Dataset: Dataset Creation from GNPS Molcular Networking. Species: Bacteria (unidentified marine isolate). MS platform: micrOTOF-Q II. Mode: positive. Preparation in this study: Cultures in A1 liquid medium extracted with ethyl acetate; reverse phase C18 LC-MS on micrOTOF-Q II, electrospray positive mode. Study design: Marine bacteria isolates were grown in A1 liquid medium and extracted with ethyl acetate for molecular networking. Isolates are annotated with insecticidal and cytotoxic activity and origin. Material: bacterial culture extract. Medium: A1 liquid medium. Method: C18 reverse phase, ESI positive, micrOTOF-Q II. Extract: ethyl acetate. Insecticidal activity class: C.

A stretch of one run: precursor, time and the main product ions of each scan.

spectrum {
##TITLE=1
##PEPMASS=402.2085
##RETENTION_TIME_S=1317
#Mass  rel. int.
98.0713  666
113.1079  531
122.1038  677
146.1362  552
341.2752  614
346.1487  625
356.1906  572
364.2765  562
382.2476  656
400.3724  999
}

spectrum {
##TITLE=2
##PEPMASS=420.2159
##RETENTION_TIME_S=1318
#Mass  rel. int.
98.0019  141
99.0223  77
126.0366  525
302.0902  83
308.0956  157
346.1468  999
347.1513  180
364.1564  93
402.2095  929
403.2167  161
}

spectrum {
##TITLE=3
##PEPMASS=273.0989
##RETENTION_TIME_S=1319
#Mass  rel. int.
95.0992  580
113.0362  956
115.0627  440
127.1154  494
128.0638  494
140.0555  999
166.0528  397
255.1741  806
257.1879  806
271.1713  806
}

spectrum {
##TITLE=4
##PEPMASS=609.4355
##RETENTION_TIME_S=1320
#Mass  rel. int.
137.0878  457
311.2870  441
338.1973  526
347.2716  519
384.2053  426
399.3464  697
400.1913  999
440.2307  457
441.3437  581
573.3508  426
}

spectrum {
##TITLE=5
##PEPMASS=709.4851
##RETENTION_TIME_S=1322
#Mass  rel. int.
347.2405  712
361.2245  595
362.2305  248
363.2422  444
387.2809  386
505.2951  206
528.3294  367
534.3474  747
535.3556  512
707.4613  999
}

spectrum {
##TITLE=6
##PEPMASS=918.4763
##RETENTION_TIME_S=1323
#Mass  rel. int.
321.0188  540
403.1093  370
440.2113  379
524.1276  379
524.3135  483
574.0640  395
677.2281  403
784.4335  999
808.4164  516
820.4296  741
}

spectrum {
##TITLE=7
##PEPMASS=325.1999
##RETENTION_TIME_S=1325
#Mass  rel. int.
97.0604  201
107.0795  197
109.0376  217
111.0427  739
135.0414  192
237.1111  203
269.1396  999
293.1689  455
307.1799  235
323.1569  165
}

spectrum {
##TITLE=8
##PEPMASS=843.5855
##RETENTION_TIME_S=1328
#Mass  rel. int.
100.0325  118
283.1223  219
401.2422  261
419.2500  999
420.2534  336
426.3465  115
625.4551  471
626.4570  951
627.4579  317
843.5864  186
}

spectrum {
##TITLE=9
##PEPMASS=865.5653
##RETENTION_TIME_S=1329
#Mass  rel. int.
323.2068  376
357.2662  300
395.2313  359
413.2815  482
423.2220  311
607.3409  300
666.4503  558
766.6144  364
767.5733  476
783.4385  999
}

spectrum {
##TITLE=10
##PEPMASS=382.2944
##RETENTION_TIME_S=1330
#Mass  rel. int.
109.0609  123
277.1761  364
281.2129  609
282.2138  296
291.1912  147
298.2299  181
306.2772  146
309.1972  245
365.3134  113
380.3254  999
}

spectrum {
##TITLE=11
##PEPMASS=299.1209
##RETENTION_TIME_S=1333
#Mass  rel. int.
115.0461  248
129.0639  304
131.0807  409
255.2222  267
263.1356  273
279.1378  335
282.1682  292
283.2029  869
285.0198  304
297.1867  999
}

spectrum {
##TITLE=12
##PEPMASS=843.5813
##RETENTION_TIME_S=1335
#Mass  rel. int.
326.3020  122
419.2520  999
420.2524  630
421.2537  131
425.3376  300
426.3288  148
625.4541  659
626.4538  687
627.4612  138
843.5687  301
}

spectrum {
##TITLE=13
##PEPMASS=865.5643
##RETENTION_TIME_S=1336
#Mass  rel. int.
323.2108  425
366.3191  608
423.2156  441
424.2266  893
466.3396  471
524.3486  388
566.4304  680
624.3419  729
766.5472  824
865.5619  999
}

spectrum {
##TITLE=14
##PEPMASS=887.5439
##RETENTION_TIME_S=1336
#Mass  rel. int.
152.0196  920
279.1805  823
315.1527  999
447.2029  783
460.2394  783
479.2184  940
487.3011  803
604.0710  940
645.4379  979
736.2465  862
}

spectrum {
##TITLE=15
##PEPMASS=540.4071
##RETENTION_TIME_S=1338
#Mass  rel. int.
113.0763  547
283.1535  726
317.1557  669
355.2709  584
391.1834  735
426.1315  820
454.1561  565
523.3698  999
538.2731  839
538.4068  763
}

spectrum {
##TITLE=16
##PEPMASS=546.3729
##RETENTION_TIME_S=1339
#Mass  rel. int.
287.1813  641
317.1370  841
320.1788  767
371.2313  736
386.2281  757
421.1829  715
448.2921  746
528.3012  694
543.4372  999
544.2582  767
}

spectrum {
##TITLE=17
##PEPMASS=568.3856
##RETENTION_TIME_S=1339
#Mass  rel. int.
147.0819  805
269.2027  632
270.0306  938
272.1312  622
281.1533  815
332.1078  774
335.2275  836
434.1340  866
499.3949  999
517.4097  683
}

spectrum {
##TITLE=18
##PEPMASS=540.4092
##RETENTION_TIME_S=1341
#Mass  rel. int.
131.0068  321
270.0315  306
273.2233  371
283.1075  311
292.0470  999
426.1348  502
507.3251  346
521.3226  346
523.3713  492
524.2554  326
}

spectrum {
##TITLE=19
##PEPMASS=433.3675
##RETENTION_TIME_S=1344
#Mass  rel. int.
95.0788  471
107.0989  455
109.0970  936
111.0756  486
121.0953  999
133.1019  387
259.1708  377
415.3586  382
431.1745  450
431.3571  962
}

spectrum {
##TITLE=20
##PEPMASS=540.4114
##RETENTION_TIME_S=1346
#Mass  rel. int.
99.0740  265
134.1229  233
269.2003  304
270.0261  841
282.0773  245
292.0443  324
380.4392  233
523.3790  999
524.3983  348
538.3652  565
}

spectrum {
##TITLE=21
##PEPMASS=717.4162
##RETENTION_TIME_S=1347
#Mass  rel. int.
122.0607  221
277.9946  105
370.2968  105
436.1720  197
437.1991  156
439.2047  105
556.3298  133
699.4442  170
700.4054  220
717.4247  999
}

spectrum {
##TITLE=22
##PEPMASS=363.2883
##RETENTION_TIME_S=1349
#Mass  rel. int.
91.0470  521
105.0772  302
118.0786  417
132.0743  450
145.0922  587
275.1102  379
305.1643  494
327.2260  302
333.1494  285
361.2172  999
}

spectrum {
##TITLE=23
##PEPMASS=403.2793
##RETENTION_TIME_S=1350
#Mass  rel. int.
105.0629  23
121.0417  18
164.1043  18
252.1132  18
288.0765  23
288.1697  30
341.2514  20
371.2331  30
384.1928  18
403.2800  999
}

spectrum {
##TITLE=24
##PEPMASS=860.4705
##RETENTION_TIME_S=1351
#Mass  rel. int.
287.1654  827
305.0258  827
305.1907  792
331.1411  810
397.9852  896
417.1703  947
447.3238  999
500.3154  947
635.3883  844
860.4592  947
}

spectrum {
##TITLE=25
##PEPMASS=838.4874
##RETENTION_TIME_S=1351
#Mass  rel. int.
324.0704  375
366.1487  333
379.1608  500
383.1588  389
407.1055  354
479.2920  319
596.3501  409
665.8798  319
824.6387  312
838.4902  999
}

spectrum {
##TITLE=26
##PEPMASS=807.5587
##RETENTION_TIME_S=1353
#Mass  rel. int.
270.0331  82
307.1610  71
365.2029  262
423.1942  67
465.3042  87
512.5355  66
550.3380  78
565.3328  147
566.3323  127
807.5688  999
}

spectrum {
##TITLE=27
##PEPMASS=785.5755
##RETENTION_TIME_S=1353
#Mass  rel. int.
102.0866  153
361.2444  999
362.2477  189
392.2400  70
425.3433  107
465.0310  89
543.4788  83
625.4407  742
626.4567  481
785.5791  549
}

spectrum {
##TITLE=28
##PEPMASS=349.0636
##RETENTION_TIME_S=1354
#Mass  rel. int.
100.0464  407
105.0608  495
117.0724  548
118.0611  407
132.0817  424
274.2057  398
305.1832  398
332.1732  460
333.1916  637
347.2486  999
}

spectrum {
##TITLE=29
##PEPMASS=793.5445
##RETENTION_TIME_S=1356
#Mass  rel. int.
267.1262  144
295.2228  139
351.2006  223
365.2412  141
368.1840  182
425.2336  172
451.2111  165
537.3123  146
552.3073  288
793.5375  999
}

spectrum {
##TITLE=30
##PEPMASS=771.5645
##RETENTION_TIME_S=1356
#Mass  rel. int.
112.0350  116
347.2285  999
348.2247  168
425.3380  250
426.3464  118
430.2539  114
625.4546  739
626.4756  161
769.4289  182
771.5690  845
}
